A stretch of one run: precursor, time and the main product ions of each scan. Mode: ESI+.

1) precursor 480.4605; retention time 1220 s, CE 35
# Product m/z	Height
462.027	100
224.205	52
443.871	44
266.716	43
375.837	31
439.897	28
427.230	24
433.939	23
420.708	23
389.466	19

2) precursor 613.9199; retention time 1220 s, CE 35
# Product m/z	Height
577.564	100
270.053	91
358.952	86
567.466	83
596.118	75
357.234	56
298.747	47
358.125	42
572.722	39
597.419	37
578.174	32

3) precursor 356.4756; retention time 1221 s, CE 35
# Product m/z	Height
314.955	100
297.012	91
338.329	65
270.245	54
342.398	52
339.193	38
310.930	36
267.929	34
309.981	30
293.268	27
155.989	22
321.018	22
269.047	19
308.899	17
267.142	15
253.215	13
233.733	13
118.084	11

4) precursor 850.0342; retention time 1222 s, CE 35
# Product m/z	Height
758.426	100
805.391	57

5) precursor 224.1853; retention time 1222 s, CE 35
# Product m/z	Height
207.055	100
207.968	90
182.820	63
165.045	53
206.165	13
178.106	8
121.045	6
92.981	6
209.992	5
203.860	5
200.796	4
180.059	3
209.082	2

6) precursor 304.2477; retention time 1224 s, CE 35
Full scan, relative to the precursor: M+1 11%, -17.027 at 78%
# Product m/z	Height
287.024	100
286.347	59
262.862	41
198.944	14
280.892	11
201.948	8
259.147	4
232.183	4
258.326	3
176.896	2
225.028	2

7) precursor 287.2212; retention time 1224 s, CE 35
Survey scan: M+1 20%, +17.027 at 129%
# Product m/z	Height
269.113	100
174.866	73
224.899	68
258.946	66
199.035	59
246.002	37
245.236	37
223.098	37
110.954	24
149.115	19
177.035	18
125.009	17
185.238	17
281.341	15
241.811	14
250.977	12
227.282	12
175.919	11

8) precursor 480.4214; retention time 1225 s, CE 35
# Product m/z	Height
424.706	100
421.127	35
461.955	29
463.526	16
438.859	15
392.143	11

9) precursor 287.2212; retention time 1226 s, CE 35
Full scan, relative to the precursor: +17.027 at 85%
# Product m/z	Height
269.050	100
271.098	72
174.803	51
245.163	50
259.120	40
186.995	28
222.746	26
272.052	18
185.035	16
224.965	15
241.096	15
199.054	15
269.934	13
188.830	12
243.124	12
201.259	12
246.119	11
108.926	9

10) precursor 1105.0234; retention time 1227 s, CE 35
# Product m/z	Height
1058.812	100

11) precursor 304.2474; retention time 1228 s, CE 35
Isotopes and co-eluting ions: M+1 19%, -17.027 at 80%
# Product m/z	Height
286.957	100
286.005	29
262.815	13
199.113	5
260.254	2
245.136	2

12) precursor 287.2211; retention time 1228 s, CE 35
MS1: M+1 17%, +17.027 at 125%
# Product m/z	Height
269.098	100
270.954	86
174.926	80
270.172	42
222.918	35
224.794	35
110.944	33
213.036	27
229.257	25
163.211	19
198.965	19
186.994	18
259.229	18
189.066	17
245.727	16
133.119	13
173.080	12
241.276	11

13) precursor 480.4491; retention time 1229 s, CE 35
# Product m/z	Height
433.726	100
456.686	72
408.194	50
461.798	49
333.937	30
462.769	30
445.166	19
459.973	16
464.056	16

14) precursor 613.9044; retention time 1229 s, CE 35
# Product m/z	Height
358.329	100
546.195	86
595.782	50
577.978	45
359.428	44
355.050	39
355.993	37
531.963	30
529.714	26

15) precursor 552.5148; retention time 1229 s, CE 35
# Product m/z	Height
533.964	100
371.088	78
471.261	49
492.676	41
467.768	36
475.004	36
534.856	35
511.782	32
536.255	24
472.918	21
462.058	19

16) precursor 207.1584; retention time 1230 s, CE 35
# Product m/z	Height
150.992	100
133.017	48
145.034	30
88.982	19
189.132	10
162.981	3
160.953	3
190.946	3
119.156	3

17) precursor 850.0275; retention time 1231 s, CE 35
# Product m/z	Height
803.617	100
831.583	85

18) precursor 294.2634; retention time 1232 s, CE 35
# Product m/z	Height
249.003	100
276.113	3
252.959	3

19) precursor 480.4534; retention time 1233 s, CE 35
# Product m/z	Height
462.220	100
463.138	42
464.299	23
433.943	18
438.848	18
382.111	15

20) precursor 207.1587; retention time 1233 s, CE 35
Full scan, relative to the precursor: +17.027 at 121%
# Product m/z	Height
150.949	100
133.028	48
145.059	26
88.914	18
189.184	13
190.957	5
160.981	3
118.972	3
163.187	2
107.047	2

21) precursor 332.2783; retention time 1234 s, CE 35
# Product m/z	Height
313.930	100
290.910	30
314.749	28
287.132	25
273.844	13
288.091	12
269.164	8
254.163	7
297.191	7
317.305	6
219.897	6
289.847	4
191.094	4
128.123	4
305.123	3

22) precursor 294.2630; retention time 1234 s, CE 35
# Product m/z	Height
249.137	100
276.132	6
172.886	5
252.900	2

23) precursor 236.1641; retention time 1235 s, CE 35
# Product m/z	Height
166.038	100
151.058	9
221.228	4

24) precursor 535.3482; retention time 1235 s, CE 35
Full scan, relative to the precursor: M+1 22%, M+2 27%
# Product m/z	Height
519.343	100
281.141	42
267.134	12
516.702	4
298.856	3
264.984	3
283.066	2

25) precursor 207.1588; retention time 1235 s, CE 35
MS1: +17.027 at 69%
# Product m/z	Height
151.054	100
132.981	52
145.055	29
88.991	22
189.170	12
191.005	5
107.063	4
165.912	3
100.964	3
123.044	3
161.109	3
178.947	2

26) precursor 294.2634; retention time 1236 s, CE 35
# Product m/z	Height
249.111	100
276.036	5
252.993	4

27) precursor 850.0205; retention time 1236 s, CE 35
# Product m/z	Height
832.572	100

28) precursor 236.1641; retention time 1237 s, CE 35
# Product m/z	Height
165.999	100
150.971	9
221.148	3

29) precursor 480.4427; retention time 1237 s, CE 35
# Product m/z	Height
462.357	100
442.437	69
444.892	41
418.081	37
434.475	33
351.951	28
325.010	21
392.829	17

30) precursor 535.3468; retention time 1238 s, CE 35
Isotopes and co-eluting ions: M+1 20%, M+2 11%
# Product m/z	Height
519.211	100
281.106	54
267.016	12
298.756	4
519.930	3

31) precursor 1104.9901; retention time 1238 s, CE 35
# Product m/z	Height
930.856	100

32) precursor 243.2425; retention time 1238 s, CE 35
# Product m/z	Height
198.188	100
225.125	64
201.025	22
171.100	16
202.034	15
206.993	8
134.937	7
153.040	7
173.219	6
141.910	6
196.937	5
227.006	4
149.094	4
159.182	3
99.053	3
117.080	3
139.175	3
185.168	3

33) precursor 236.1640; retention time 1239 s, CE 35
# Product m/z	Height
166.004	100
150.963	8
221.169	3

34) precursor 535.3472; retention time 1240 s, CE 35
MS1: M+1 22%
# Product m/z	Height
519.365	100
281.037	35
267.167	11
265.032	4
516.910	3
297.935	2
298.700	2

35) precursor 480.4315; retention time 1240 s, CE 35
# Product m/z	Height
462.126	100
404.925	45
436.391	31
376.159	27
410.746	26
266.181	14
399.943	14
442.151	12
434.080	11
377.131	10
421.160	8

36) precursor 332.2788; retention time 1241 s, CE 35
# Product m/z	Height
315.100	100
314.011	87
291.008	56
273.264	43
256.049	42
268.877	40
254.184	31
296.751	29
286.046	28
286.964	25
255.190	22
253.276	18
171.086	18
214.055	16
157.024	13
251.111	11
161.919	10
241.238	8

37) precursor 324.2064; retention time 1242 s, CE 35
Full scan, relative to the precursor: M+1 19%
# Product m/z	Height
268.167	100
278.899	5
212.170	3

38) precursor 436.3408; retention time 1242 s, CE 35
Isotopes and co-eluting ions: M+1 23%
# Product m/z	Height
391.084	100
390.356	6
260.775	2
260.169	2
148.982	2

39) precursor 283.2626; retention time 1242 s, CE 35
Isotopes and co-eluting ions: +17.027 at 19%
# Product m/z	Height
265.205	100
247.279	42
149.040	15
94.985	14
109.108	13
135.069	12
266.943	11
121.054	9
151.123	9
163.163	9
241.181	8
111.077	7
191.040	6
185.042	5
96.969	5
177.162	5
92.987	4
213.204	3

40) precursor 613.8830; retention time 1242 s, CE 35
# Product m/z	Height
577.945	100
521.943	78
209.847	29

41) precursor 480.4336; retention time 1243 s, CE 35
# Product m/z	Height
463.229	100
477.777	83
381.906	61
434.912	36
438.483	33
452.929	29
418.669	24
461.946	20
351.314	18

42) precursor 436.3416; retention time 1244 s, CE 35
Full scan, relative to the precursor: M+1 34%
# Product m/z	Height
391.103	100
390.479	17
148.948	4
279.108	3
260.190	3

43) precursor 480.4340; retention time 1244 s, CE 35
# Product m/z	Height
461.860	100
443.480	36
463.030	26
439.209	18
470.862	14

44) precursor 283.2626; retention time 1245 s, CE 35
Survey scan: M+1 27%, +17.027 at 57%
# Product m/z	Height
265.241	100
247.225	55
135.106	25
149.137	21
94.972	20
109.111	18
267.096	17
163.112	12
121.091	10
123.010	9
241.185	9
165.146	7
97.074	6
191.092	6
242.022	5
93.047	5
268.274	4
177.148	4

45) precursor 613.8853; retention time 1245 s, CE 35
# Product m/z	Height
597.562	100
537.015	93
595.839	63
567.457	51
559.556	32
357.065	30
568.973	12

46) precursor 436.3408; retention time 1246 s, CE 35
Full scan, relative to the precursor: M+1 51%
# Product m/z	Height
390.987	100
148.949	4

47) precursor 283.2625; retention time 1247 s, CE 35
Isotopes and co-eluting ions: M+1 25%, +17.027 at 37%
# Product m/z	Height
265.202	100
247.266	51
94.986	19
135.126	17
267.031	13
108.995	10
149.137	10
163.125	9
165.166	8
241.160	8
191.092	6
80.988	6
268.043	5
237.239	5
157.004	5
123.017	5
107.036	4
185.077	4

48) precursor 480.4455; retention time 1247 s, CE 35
# Product m/z	Height
394.101	100
461.974	74
458.729	69
440.012	49
383.949	42
434.974	35
463.093	32
393.362	32

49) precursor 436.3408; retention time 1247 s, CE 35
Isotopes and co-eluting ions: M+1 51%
# Product m/z	Height
392.196	100
418.924	18
395.928	6
339.023	5
269.064	4
279.934	2
421.218	2
224.949	2

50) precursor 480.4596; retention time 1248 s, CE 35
# Product m/z	Height
462.845	100
462.061	55
401.060	44
438.699	41
444.741	15
441.942	14
265.221	14
376.180	12
420.352	12
318.893	10
292.055	10
439.396	10
361.832	10
456.018	9
311.090	9
412.264	8
398.776	7

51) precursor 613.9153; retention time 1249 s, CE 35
# Product m/z	Height
596.523	100
609.809	51
540.103	44
359.275	44
572.256	28
357.740	28
598.052	20

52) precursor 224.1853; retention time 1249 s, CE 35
# Product m/z	Height
207.075	100
182.968	58
207.993	42
206.152	7
210.033	6
200.969	4
204.133	3
165.148	2
178.031	2

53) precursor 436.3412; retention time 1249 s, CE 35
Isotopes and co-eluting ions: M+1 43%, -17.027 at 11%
# Product m/z	Height
392.079	100
391.319	45
418.865	10
357.208	7
378.215	7
325.845	5
148.997	4
397.205	4
349.026	4
149.971	3
305.150	3
343.201	3
420.112	2

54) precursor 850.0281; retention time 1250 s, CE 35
# Product m/z	Height
830.075	100
716.931	43

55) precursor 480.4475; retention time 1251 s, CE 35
# Product m/z	Height
434.875	100
461.908	98
421.277	68
283.938	64
462.958	54
438.831	52
372.900	37
310.002	33
464.851	31
444.788	27
454.735	27

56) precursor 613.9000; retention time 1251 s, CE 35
# Product m/z	Height
357.104	100
565.288	88
597.276	78
358.333	55
576.169	51
577.789	51
595.858	47
598.858	43

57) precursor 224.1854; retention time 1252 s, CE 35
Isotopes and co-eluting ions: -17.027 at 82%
# Product m/z	Height
207.110	100
182.994	52
208.069	33
206.145	6
165.043	5
204.053	4
200.849	4
177.874	4
210.094	3
179.042	2
180.017	2

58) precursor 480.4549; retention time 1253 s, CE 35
# Product m/z	Height
461.944	100
438.962	52
401.070	29
435.124	28
434.255	26
445.017	16
460.405	15
392.066	14
404.028	14
392.692	13
375.016	11
335.246	8

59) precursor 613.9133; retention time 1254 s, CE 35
# Product m/z	Height
567.721	100
304.108	87
358.107	54
356.113	52
357.052	45
595.259	45
355.128	31

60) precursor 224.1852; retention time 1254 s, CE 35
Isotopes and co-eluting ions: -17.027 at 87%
# Product m/z	Height
207.057	100
182.906	66
207.972	50
205.947	8
177.926	5
200.848	4
209.899	4
179.148	2

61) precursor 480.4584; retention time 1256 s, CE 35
# Product m/z	Height
461.937	100
463.133	75
442.830	41
445.296	38
444.038	31
437.867	23
409.819	16
399.801	16
438.857	15
287.806	12

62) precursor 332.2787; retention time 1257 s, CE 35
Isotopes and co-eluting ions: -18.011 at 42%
# Product m/z	Height
313.955	100
290.791	42
316.038	21
255.073	14
314.797	13
287.065	12
301.230	12
250.893	11
292.961	9
273.069	9
291.975	8
254.118	8
255.937	7
289.189	6
253.030	5
135.160	5
316.879	5
221.166	4

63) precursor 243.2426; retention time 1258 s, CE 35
# Product m/z	Height
198.130	100
225.153	71
201.119	30
135.099	12
170.994	6
202.000	4
161.066	3
226.894	3
155.127	3
163.099	3
169.019	2

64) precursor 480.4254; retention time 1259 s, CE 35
# Product m/z	Height
433.888	100
462.954	97
438.864	71
389.684	59
387.939	32
380.278	17

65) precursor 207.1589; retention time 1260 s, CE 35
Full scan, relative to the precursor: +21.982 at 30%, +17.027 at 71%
# Product m/z	Height
151.053	100
132.985	49
145.069	32
88.990	24
189.050	14
119.046	4
191.011	4
166.018	3
160.972	3
179.136	2
100.967	2

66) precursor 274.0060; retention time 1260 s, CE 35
# Product m/z	Height
148.922	100
203.212	84
163.079	78
177.030	63
215.219	57
191.196	55
256.241	41
204.206	37
119.972	32
189.014	30
135.142	27
107.074	27
201.060	25
244.027	22
161.077	22
231.255	20
121.134	19
145.053	18

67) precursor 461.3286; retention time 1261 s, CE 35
# Product m/z	Height
192.975	100
207.087	80
209.052	26
224.947	21
191.090	14
443.127	9
195.042	5
210.938	4

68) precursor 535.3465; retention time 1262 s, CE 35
# Product m/z	Height
519.337	100
281.127	52
267.111	16
298.683	5
265.115	4
283.004	3

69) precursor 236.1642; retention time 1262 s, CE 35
# Product m/z	Height
166.047	100
150.965	9
221.059	3

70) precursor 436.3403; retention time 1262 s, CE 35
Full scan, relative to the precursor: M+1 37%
# Product m/z	Height
391.962	100
390.768	12
148.982	5
261.851	4
396.329	4
420.171	3
408.906	3

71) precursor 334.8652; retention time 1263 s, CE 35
# Product m/z	Height
316.984	100
291.009	59
275.974	51
294.019	49
287.957	32
314.322	14
289.963	11
274.991	10
266.058	9
288.722	9
264.823	7
273.921	7
311.918	7
315.676	6
215.188	6
189.050	4

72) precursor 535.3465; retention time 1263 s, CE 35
# Product m/z	Height
520.303	100
282.147	31
280.964	31
518.923	9
267.091	8
490.084	6
268.232	3
284.203	3
473.184	2
450.128	2
423.994	2
377.731	2

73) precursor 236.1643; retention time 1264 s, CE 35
# Product m/z	Height
166.028	100
151.001	9
221.096	3
180.061	2

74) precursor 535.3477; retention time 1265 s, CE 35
# Product m/z	Height
519.260	100
281.100	40
267.021	8
282.933	3

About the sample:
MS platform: LTQ-FT (Thermo Fisher Scientific)
Run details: a blank or control run
Title: LC-MS analysis of parsley
Repository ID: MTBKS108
